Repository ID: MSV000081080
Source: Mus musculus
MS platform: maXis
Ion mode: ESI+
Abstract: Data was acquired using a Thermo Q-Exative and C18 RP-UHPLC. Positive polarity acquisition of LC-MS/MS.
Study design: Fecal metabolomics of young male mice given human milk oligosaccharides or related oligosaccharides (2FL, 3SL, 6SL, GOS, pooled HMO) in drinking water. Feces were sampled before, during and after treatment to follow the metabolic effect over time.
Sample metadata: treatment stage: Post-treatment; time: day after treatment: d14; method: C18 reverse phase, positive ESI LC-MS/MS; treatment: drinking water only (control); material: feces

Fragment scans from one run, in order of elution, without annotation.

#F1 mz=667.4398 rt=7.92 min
strong (>30%): 87.0440 103.0371 117.0903 147.0667 165.0748 177.1044 207.1726 217.1971 282.1709 312.0592 331.2080 347.1653 355.2165 358.1548 389.2472 405.2103 439.8038 463.2471 521.2927 521.3477 579.3281 610.9321 611.0402 637.3694 664.4205 664.9001 665.4047 665.4806

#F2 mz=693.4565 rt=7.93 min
strong (>30%): 693.4525
medium (5-30%): 117.0944 133.0928 140.8961 151.0837 162.0518 177.1177 194.1223 203.1069 219.1292 315.1961 339.2196 365.1982 367.1900 373.2197 389.2654 492.2915 528.3979 568.0825 577.0109 628.4359 641.4192 656.4202 656.9218 657.4261 658.4119 689.9258 690.4355

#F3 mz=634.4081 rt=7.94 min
strong (>30%): 634.4076
weak (<5%): 87.0456 99.0790 103.0398 108.0850 157.1210 158.9569 162.0847 259.1157 267.2105 276.8863 305.2453 317.1553 331.2278 333.2698 357.1848 375.1971 433.2449 576.7105 577.7179 603.6741 604.4163 605.3973 605.9117 606.4025 606.9243 607.3669 632.4630

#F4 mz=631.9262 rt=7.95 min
strong (>30%): 301.1418 375.1974 605.4084
medium (5-30%): 103.0376 117.0929 135.9657 158.9659 159.0293 201.0700 215.1373 233.1735 252.1427 255.1569 317.1562 351.2422 380.2462 420.8228 516.3530 545.3716 577.0309 587.8488 605.9030 626.3939 628.4333 628.9127 629.4176 629.7269 630.3796

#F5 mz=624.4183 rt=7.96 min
strong (>30%): 622.0289
medium (5-30%): 331.9517 413.9739 540.0040 549.3243
weak (<5%): 103.0400 117.0918 289.9472 311.9461 317.1599 353.9504 375.1989 393.9678 415.9699 433.2406 455.9893 475.9949 477.9891 478.9913 491.2823 541.0093 554.3583 558.0173 590.3821 607.3661 622.1050

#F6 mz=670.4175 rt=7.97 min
strong (>30%): 634.4097 634.9112 670.4187
medium (5-30%): 87.0468 89.0609 103.0403 103.0730 145.0966 158.0807 158.1057 216.1087 287.1991 335.2235 345.2412 375.7206 396.2390 445.2742 446.2312 523.1562 529.8342 576.8633 633.1592 636.4155 641.3694 666.8099 667.3965 667.9166 668.4133

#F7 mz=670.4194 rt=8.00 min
strong (>30%): 634.4095 634.9101 635.4070 670.4206
medium (5-30%): 103.0403 131.0698 147.1609 179.0970 188.0986 209.1145 213.1138 240.0899 252.1398 289.1295 302.1519 329.1655 343.1900 502.8146 519.3121 565.2673 576.3575 592.1760 605.4019 605.8961 610.7364 636.4046 667.4037 668.4120

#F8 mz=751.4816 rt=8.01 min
strong (>30%): 751.4811
medium (5-30%): 129.0487 175.1312 235.1196
weak (<5%): 109.1085 109.9490 117.0912 157.0949 186.1189 201.0834 212.8481 233.1849 267.1447 291.2214 348.1285 349.2108 349.2421 381.1736 389.2645 425.9859 433.1962 667.4261 691.9647 722.4725 737.3402 739.7011 747.7845 748.1652

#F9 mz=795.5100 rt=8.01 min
strong (>30%): 795.5060
medium (5-30%): 108.0913 233.1807 727.1409 763.4680 793.0070 793.4883
weak (<5%): 87.0816 99.0797 175.1339 177.1125 181.0551 201.1144 274.0885 277.0884 282.1545 349.1233 434.8777 440.2379 458.8516 487.3467 501.2956 533.2673 641.6867 688.2841 706.4629 759.4469 793.2065

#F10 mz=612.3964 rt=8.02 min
strong (>30%): 612.3981
medium (5-30%): 583.3925 583.8962
weak (<5%): 95.0844 174.1047 175.1340 183.0944 193.1052 215.1462 254.1016 255.1580 299.2365 301.1363 332.2721 341.2096 390.2443 430.2896 447.2706 449.3204 463.2528 490.3063 505.2962 546.7955 552.6823 553.0320 584.3906 594.4054 609.7217

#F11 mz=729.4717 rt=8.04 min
strong (>30%): 729.4703
weak (<5%): 97.0621 99.0840 108.0896 115.0749 157.1230 168.9600 175.1313 177.1105 200.0958 233.1754 235.1078 302.2047 352.1583 359.1616 387.2302 448.2199 452.3131 458.2772 491.3546 622.1149 659.7723 669.7878 693.4520 694.9312 695.3191 700.4651 701.4521

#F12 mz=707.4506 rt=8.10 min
strong (>30%): 707.4509
weak (<5%): 87.0439 101.0996 103.0377 115.0768 117.0915 136.0692 165.0917 191.0906 233.1753 309.2193 325.2032 347.1661 388.2675 389.2496 414.8347 463.2404 564.3875 637.3738 678.4460 678.9559 679.4547 683.0530 694.6307 695.4052 702.8704 704.4380 705.8414

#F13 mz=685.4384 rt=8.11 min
strong (>30%): 685.4369
weak (<5%): 87.0434 99.0783 108.0838 117.0927 126.0997 175.1328 233.1694 253.1682 303.1380 343.1735 361.1803 389.2459 406.0469 419.2178 477.2572 503.3212 570.6169 585.0098 625.3983 650.9664 656.4321 656.9393 657.4377 660.0464 660.4653 683.7130 683.8118

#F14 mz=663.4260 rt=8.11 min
strong (>30%): 663.4245
medium (5-30%): 325.2070 634.9232
weak (<5%): 87.0420 103.0400 137.1148 157.1200 171.0760 175.1323 205.1032 216.0985 219.0779 317.1519 337.2044 363.1512 375.1925 389.2473 429.2838 430.7967 433.2374 447.2828 475.0547 491.2891 603.3971 612.9088 627.4251 634.4142 661.4620

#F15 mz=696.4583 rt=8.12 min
strong (>30%): 87.0454 103.0390 115.0733 117.0898 159.1361 175.1300 191.0856 231.0813 233.1688 289.1207 304.2347 314.2068 325.2118 325.2391 347.1617 387.1898 405.2104 463.2459 521.2908 579.3290 637.3672 656.9277 663.4123 693.4246 694.4285 694.9153
medium (5-30%): 166.0842 313.1998

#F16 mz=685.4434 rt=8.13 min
strong (>30%): 685.4410
weak (<5%): 87.0447 99.0817 115.0748 117.0922 131.0664 157.1074 157.1245 175.1305 228.2719 303.1422 313.1974 325.2104 331.2110 337.2066 341.2562 355.2641 361.1807 407.2483 419.2287 535.6249 625.7361 655.7118 656.4465 656.9370 657.4456 657.9408 677.6804

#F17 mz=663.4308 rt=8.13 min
strong (>30%): 663.4284
weak (<5%): 108.0884 117.0904 193.1405 197.1087 233.1764 278.2026 317.1534 325.2122 326.2089 328.1347 335.1690 337.2706 363.1688 433.2463 434.2433 473.2744 607.3745 607.8410 612.3868 634.4258 634.9294 635.4274 635.9336 636.4952 658.6574 660.4244 661.4719

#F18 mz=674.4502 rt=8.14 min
strong (>30%): 117.0905 119.0718 263.1495 313.1956 361.1797 362.1840 419.2309 430.3129 477.2665 535.3116 593.3495 615.7531 651.3907 671.4147 671.9256
medium (5-30%): 149.1281 172.0938 286.0985 303.1445 337.1372 389.2462 421.2311 461.2766 591.3104 612.0634 616.1326 622.4203 670.4597

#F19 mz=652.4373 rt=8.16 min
strong (>30%): 103.0398 161.0795 299.1438 334.8632 357.1853 375.1967 389.2416 433.2410 434.2393 447.2950 491.2821 492.2814 549.3248 596.3986 607.3611 608.3821 612.8847 619.4049 648.9092 649.4297 650.4075
medium (5-30%): 198.1370 256.1614 373.2314 483.7631 550.3262 619.9048 650.7728

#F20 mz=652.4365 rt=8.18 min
strong (>30%): 117.0918 133.0843 157.1238 299.1442 325.2037 331.2069 375.1959 400.8450 433.2447 434.2405 447.3057 454.2412 491.2791 549.3168 583.3882 583.8743 596.3884 607.3679 619.4032 619.9059 649.4166 650.4052
medium (5-30%): 132.9896 177.1097 201.0747 318.1926 550.3365 586.7119

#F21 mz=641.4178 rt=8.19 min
strong (>30%): 641.4135
medium (5-30%): 87.0425 117.0910 331.1713 612.9156
weak (<5%): 89.0628 117.0550 131.0714 144.0758 251.1903 300.8813 313.1996 337.2004 373.2236 374.1344 430.2878 505.2867 505.3289 579.6978 581.0532 581.3831 582.0488 586.0475 586.0812 588.5142 612.4119 613.4177 639.3365

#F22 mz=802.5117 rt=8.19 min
strong (>30%): 802.5123
medium (5-30%): 117.0909 133.0891 175.1302 202.0937 767.0059 773.5092 793.6412 799.4844 800.4778
weak (<5%): 108.0870 144.0472 186.1242 235.1133 261.1521 353.2708 389.3203 436.2382 536.9135 537.3005 661.9722 746.5069 749.0129 750.5099 769.7144 799.8613 799.9532 800.5616

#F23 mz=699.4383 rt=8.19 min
strong (>30%): 663.9283 699.4375
medium (5-30%): 90.9803 103.0363 115.0729 131.0699 217.1473 256.1613 302.1516 315.1502 317.1863 389.2498 424.2514 517.3428 629.3677 634.9358 639.3969 644.7405 663.4331 664.4272 664.9412 665.7369 667.4358 691.3326 694.4829 696.4340 696.4856 697.4257

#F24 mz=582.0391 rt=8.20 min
strong (>30%): 387.1933 447.2934 505.3422 579.3461 582.0400
medium (5-30%): 97.0697 152.0627 176.1454 217.1913 227.0958 254.1259 267.9324 300.8847 301.1358 305.1533 311.1924 313.2016 455.9460 521.4567 527.4388 556.2216 560.3051 563.3824 567.3199 574.9404 579.9991 580.3135 580.3459

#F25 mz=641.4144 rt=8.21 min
strong (>30%): 641.4156
medium (5-30%): 581.3781 612.4167 612.9166
weak (<5%): 99.0836 108.0871 115.0726 117.0515 117.0899 175.1279 255.0554 331.2085 365.2212 371.2142 374.3153 376.8967 389.2157 390.2292 410.8064 563.3947 581.7203 582.0441 586.0421 597.3585 605.4122 613.4133 613.9187 622.9506

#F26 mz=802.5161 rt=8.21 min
strong (>30%): 802.5125
medium (5-30%): 87.0426
weak (<5%): 99.0809 108.0884 115.0705 117.0948 118.0969 134.0901 141.0448 173.0776 175.1548 215.1425 281.1501 295.1725 326.2135 334.9760 367.2603 371.2411 381.2355 519.2983 751.4255 773.5127 774.0275 774.9910 798.9786 799.1845 799.5005 800.4963

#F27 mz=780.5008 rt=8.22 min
strong (>30%): 780.5037
medium (5-30%): 137.1063 751.5087
weak (<5%): 66.0265 97.0657 108.0838 117.0900 134.0923 144.0807 151.0863 175.1264 180.0933 215.1430 219.1222 233.1806 234.1777 281.0402 290.2087 429.2783 436.2093 447.3068 667.3987 713.7209 744.9995 749.5901 752.0009 752.5090 779.0005

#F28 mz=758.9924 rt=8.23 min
strong (>30%): 758.9910
medium (5-30%): 108.0865 175.1314 233.1755 729.4831
weak (<5%): 99.0838 115.0811 117.0898 137.1063 157.1207 163.0962 216.9206 333.1508 451.3037 488.8310 499.8943 507.2794 517.3476 562.0105 623.3706 626.3857 700.4421 725.4436 729.9858 735.4733 750.9624 756.4036 757.4597

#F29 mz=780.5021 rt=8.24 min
strong (>30%): 780.5015
weak (<5%): 90.9792 93.0711 99.0813 108.0882 115.0761 117.0927 172.0876 175.1310 189.0104 203.1239 215.1532 223.1381 233.1732 235.1715 251.1528 357.2228 367.2644 371.2364 373.2343 389.2507 448.2957 667.3914 751.4971 752.0072 752.1128 753.0059 775.3679

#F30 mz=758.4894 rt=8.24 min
strong (>30%): 758.4886
weak (<5%): 113.0620 115.0770 117.0899 119.0733 157.1235 158.0833 175.1332 186.1260 189.1662 233.1812 275.1084 333.1472 369.2214 371.2437 389.2404 391.1946 448.2999 623.3706 681.4163 690.1109 721.4836 729.4804 729.9840 739.4411 754.9232 755.4446 756.4554

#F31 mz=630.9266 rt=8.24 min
strong (>30%): 99.0826 101.0704 115.0770 117.0562 117.0878 148.0546 175.0953 175.1324 184.9871 239.1329 247.0926 273.1481 304.2566 305.1728 325.2053 389.2166 411.2726 447.2496 477.2661 487.3205 505.3040 534.3422 571.3906 572.0347 621.3802 627.3836 628.3970 629.3936

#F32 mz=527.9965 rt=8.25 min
strong (>30%): 527.9986
medium (5-30%): 85.0310 117.1118 144.0736 155.0981 243.1058 255.1604 256.9099 286.1457 307.1102 310.8843 313.2055 319.1397 345.1749 349.1721 418.2459 429.3239 432.2493 447.2314 447.3003 460.2654 465.2624 485.9698 493.2806 511.1403 523.6977 525.4272

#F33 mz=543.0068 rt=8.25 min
strong (>30%): 111.0712 129.0916 131.0659 177.1100 222.9035 225.0635 233.1698 273.0988 281.1870 300.8851 307.1577 311.2910 312.2947 323.2663 363.1928 389.2934 394.2394 396.3857 432.2576 447.2482 448.2902 469.2884 479.2469 490.7936 491.3002 543.0042
medium (5-30%): 159.1348 371.2433

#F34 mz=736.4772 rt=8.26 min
strong (>30%): 736.4767
weak (<5%): 86.0975 108.0844 115.0734 117.0929 137.1088 151.0839 157.1235 175.1325 204.1594 215.1630 233.1716 240.9193 347.1652 390.2628 405.2370 429.2803 463.2490 545.3769 641.4250 674.4603 700.9636 704.9641 707.4723 707.5508 707.9816 708.4702 708.9648

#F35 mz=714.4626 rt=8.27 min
strong (>30%): 714.4623
medium (5-30%): 117.0925 389.2529 685.4576
weak (<5%): 87.0457 89.0602 100.0875 108.0872 115.0727 157.1234 175.1375 192.0866 201.1088 230.0686 303.1554 361.1890 402.2619 419.2273 447.3002 546.3740 554.4207 593.3682 651.3958 673.7687 678.9688 685.9634 686.4623 711.4358

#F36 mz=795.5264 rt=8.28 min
strong (>30%): 795.5240
medium (5-30%): 659.3043 758.4863 758.9816 792.0026 792.5010 793.4977
weak (<5%): 52.9726 103.0788 112.8972 117.0889 175.1325 186.1206 200.9228 215.1374 215.1659 300.8835 331.2029 343.2422 350.1790 355.0844 402.2491 463.2514 485.3562 497.2225 755.4586 760.0100 792.5469

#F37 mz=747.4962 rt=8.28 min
strong (>30%): 87.0426 103.0402 115.0770 117.0915 133.0853 175.1317 197.1394 233.1750 255.1565 293.1578 333.1539 391.1973 449.2342 466.2857 487.3235 507.2694 508.2755 545.3676 565.3129 613.4523 623.3647 681.4097 682.4055 690.1216 714.9814 715.4592 739.4435 744.9514

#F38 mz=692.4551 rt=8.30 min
strong (>30%): 692.4496
medium (5-30%): 108.0858 663.4530
weak (<5%): 89.0629 99.0816 101.0764 103.0413 117.0908 132.9852 157.0228 157.1104 175.1323 186.0892 236.1604 376.8932 427.0246 489.9090 507.2557 599.6937 603.4872 630.7321 635.4980 646.0758 663.9505 664.9614 688.7659 689.4600 690.9277

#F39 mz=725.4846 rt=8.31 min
strong (>30%): 103.0387 115.0764 117.0920 157.1038 175.0333 175.1299 255.1588 331.2035 405.2086 406.2133 463.2542 521.2934 579.3386 637.3690 665.4294 692.4604 695.4297 696.4218 722.4463 723.4570 723.7943
medium (5-30%): 99.0837 186.1191 233.1721 313.1986 434.2481 623.4105 723.5070

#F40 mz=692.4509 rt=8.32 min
strong (>30%): 692.4501
medium (5-30%): 663.4463
weak (<5%): 108.0864 115.0734 117.0913 147.0676 175.1336 233.1718 251.1836 255.1650 313.1962 317.1579 375.1954 382.8329 389.2122 433.2413 625.3842 634.7458 635.0770 646.1566 663.9511 664.4509 664.9534 667.6937 669.5082 672.0765 690.4245 690.9233

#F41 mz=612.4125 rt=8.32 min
strong (>30%): 612.4129
medium (5-30%): 301.1436 331.2018
weak (<5%): 103.0405 115.0727 117.0934 133.0861 160.0791 175.1299 235.0253 271.1301 300.8852 315.2001 337.2047 343.2200 360.8466 381.7329 391.2690 411.7986 506.3347 540.3561 551.3638 557.0281 559.3561 561.3609 569.3065 609.3421 610.8571

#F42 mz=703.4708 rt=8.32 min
strong (>30%): 99.0806 103.0388 117.0913 157.1249 158.9612 159.1436 226.9508 233.1758 303.1389 361.1806 419.2223 420.2234 477.2622 478.2668 533.3110 535.3026 536.3107 561.3649 593.3492 594.3527 595.3493 651.3953 652.3906 659.2885 691.4379 700.4467 700.9412 701.4280

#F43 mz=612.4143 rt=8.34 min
strong (>30%): 612.4148
medium (5-30%): 447.2921 557.0375
weak (<5%): 87.0423 89.0650 115.0880 129.0988 173.0779 219.0772 301.1422 313.1946 332.2612 338.2672 367.2122 373.7324 389.2578 395.2518 505.3366 535.8264 552.0237 555.5839 556.7014 587.3792 588.0779 609.6923 610.3846

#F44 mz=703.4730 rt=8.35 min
strong (>30%): 99.0799 115.0758 117.0914 147.0659 158.1512 158.9610 186.0898 195.0910 226.9563 233.1792 313.1995 343.1711 347.2363 419.2228 477.2654 478.2737 489.8179 535.3083 592.2990 593.3539 639.0780 645.4297 651.4048 699.9479 700.4448 700.9529 701.4390 701.9264

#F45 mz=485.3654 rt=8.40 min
strong (>30%): 485.3645
weak (<5%): 135.0948 137.0986 145.0741 149.0521 184.0601 193.0929 205.1057 206.0093 207.0978 228.1784 249.0617 293.3429 304.2634 305.2386 327.8359 374.8236 384.1917 386.8616 405.2094 416.3579 420.2385 449.2565 467.3502 482.3704 482.3828 483.3887 483.4627

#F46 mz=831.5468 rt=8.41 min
strong (>30%): 831.5447
medium (5-30%): 157.1061
weak (<5%): 99.0828 133.0910 158.9660 173.0845 173.1133 177.1198 208.1577 233.1763 234.1812 331.2154 354.1560 356.0966 363.1667 389.2548 395.2074 405.2334 419.1779 658.3842 711.4171 737.4780 763.4764 794.5415 802.5315 827.4904 829.0294 829.5680

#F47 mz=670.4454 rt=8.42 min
strong (>30%): 670.4450
medium (5-30%): 641.4448 641.9443
weak (<5%): 117.0913 331.1763 346.9026 361.2250 371.2456 373.7561 389.2235 447.2618 447.2966 487.3003 496.8344 564.3516 593.4017 603.4151 607.6676 610.0786 610.4171 615.0634 615.4016 621.3961 621.9025 642.4380 642.9492 666.9162 667.4109

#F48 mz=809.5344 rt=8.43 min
strong (>30%): 809.5331
weak (<5%): 62.0023 103.0412 115.0776 117.0908 157.1035 175.1317 186.1324 255.1658 264.9281 319.1368 331.2118 377.1789 389.2500 487.3223 493.2729 505.3452 551.3065 563.3813 609.3551 667.4008 725.4484 762.4016 780.5330 781.0370 784.4550 807.4551 807.6482

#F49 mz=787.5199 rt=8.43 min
strong (>30%): 787.5183
weak (<5%): 83.0058 99.0859 103.0304 117.0907 157.1045 175.1343 177.1148 186.1214 275.1183 302.2191 313.2060 334.1509 337.2183 429.2887 441.6669 505.3427 507.3031 621.4138 623.3715 645.9877 671.5396 744.3624 758.5153 759.0235 759.5090 783.4976 785.5159

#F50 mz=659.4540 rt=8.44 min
strong (>30%): 101.0951 117.0567 389.2220 447.2608 503.2876 505.3065 563.3503 621.3934 656.9136 657.4277
medium (5-30%): 107.0782 133.0867 175.0954 233.1363 233.1788 255.1668 312.1900 313.1783 347.1975 367.2234 371.2039 426.2620 433.2756 506.3082 620.4047 625.4227 641.4886 657.4880

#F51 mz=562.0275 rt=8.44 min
strong (>30%): 175.1322 371.2496 451.2569 559.1212 559.4199 560.4288 562.0271
medium (5-30%): 117.1004 135.1251 136.0627 164.0061 197.1247 206.8265 217.1386 222.9420 225.1022 255.1573 308.1634 313.1974 338.6764 363.1660 389.2591 433.2515 467.3182 469.2971 498.3288 556.3514 560.1445
